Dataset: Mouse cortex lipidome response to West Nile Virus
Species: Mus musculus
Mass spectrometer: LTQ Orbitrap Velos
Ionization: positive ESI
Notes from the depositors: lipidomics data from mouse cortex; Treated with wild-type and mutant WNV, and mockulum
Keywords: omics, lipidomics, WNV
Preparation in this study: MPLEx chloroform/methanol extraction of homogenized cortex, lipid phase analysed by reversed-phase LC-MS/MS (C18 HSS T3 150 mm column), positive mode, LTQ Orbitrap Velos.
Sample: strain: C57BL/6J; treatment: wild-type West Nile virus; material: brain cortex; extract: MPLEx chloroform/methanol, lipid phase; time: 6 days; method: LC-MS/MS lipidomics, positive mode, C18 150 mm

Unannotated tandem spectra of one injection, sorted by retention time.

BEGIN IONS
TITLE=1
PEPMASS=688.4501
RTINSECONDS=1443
184.0871 94
265.2960 34
396.3268 33
547.3575 45
612.3542 35
614.4351 31
627.3378 100
632.2662 47
645.2066 32
667.4935 44
END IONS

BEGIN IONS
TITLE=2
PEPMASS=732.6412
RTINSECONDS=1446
342.2079 70
452.2078 62
591.7288 78
592.5354 100
603.9182 54
689.3644 97
714.5363 74
715.5219 98
716.6243 76
724.5017 55
END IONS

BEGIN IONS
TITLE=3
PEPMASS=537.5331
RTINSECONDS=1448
271.9860 99
341.3079 100
396.1954 54
405.1983 58
420.5058 39
463.5062 76
471.5176 67
473.2308 39
495.1418 81
519.4806 80
END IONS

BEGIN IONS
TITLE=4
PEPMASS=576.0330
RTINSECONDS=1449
293.2629 32
293.7641 64
294.2634 42
302.2685 6
302.7694 11
303.2689 8
433.8982 20
434.3999 86
434.8998 100
435.4017 11
END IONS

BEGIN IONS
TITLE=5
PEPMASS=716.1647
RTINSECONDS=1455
149.0955 9
184.0728 100
185.0764 7
341.3041 26
447.3454 8
525.3546 12
531.4032 37
575.3901 13
623.3300 17
666.3740 9
END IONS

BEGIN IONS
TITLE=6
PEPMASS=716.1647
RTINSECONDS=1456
531.4634 55
537.5282 23
575.4087 48
604.3124 49
660.2809 71
666.4565 62
672.8739 40
673.5919 24
697.4318 36
698.4686 100
END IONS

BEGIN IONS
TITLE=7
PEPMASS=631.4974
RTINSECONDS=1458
194.1145 9
206.1144 25
208.1301 9
220.1301 26
236.1248 4
250.1406 54
318.2395 17
320.2552 6
334.2341 18
631.4999 100
END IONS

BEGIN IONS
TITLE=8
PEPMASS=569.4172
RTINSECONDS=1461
273.1866 29
292.9870 34
399.2745 28
428.2442 34
451.4464 31
483.2438 30
489.3122 71
523.4138 33
550.6820 62
551.4508 100
END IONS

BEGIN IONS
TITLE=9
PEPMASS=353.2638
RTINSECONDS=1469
88.0841 46
171.0178 41
253.2343 41
265.2236 48
281.2707 47
282.2067 100
293.1596 28
297.1668 46
335.2767 64
336.3275 43
END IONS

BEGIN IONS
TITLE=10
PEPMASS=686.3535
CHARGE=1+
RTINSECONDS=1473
365.2526 29
405.2712 25
473.0352 34
496.2524 50
560.5727 25
598.4016 24
616.8768 34
627.3633 39
630.5008 42
668.0862 100
END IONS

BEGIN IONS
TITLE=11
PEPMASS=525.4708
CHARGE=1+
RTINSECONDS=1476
104.1068 45
105.1099 11
171.1485 9
184.0727 100
185.0761 19
239.0456 26
337.0223 13
413.0524 10
469.1154 79
470.1182 9
END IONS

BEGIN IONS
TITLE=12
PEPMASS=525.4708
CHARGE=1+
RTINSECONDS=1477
184.0813 22
435.5084 24
462.5053 7
465.3172 20
469.1214 91
470.1346 17
480.1131 12
506.5414 7
507.3799 100
508.4922 10
END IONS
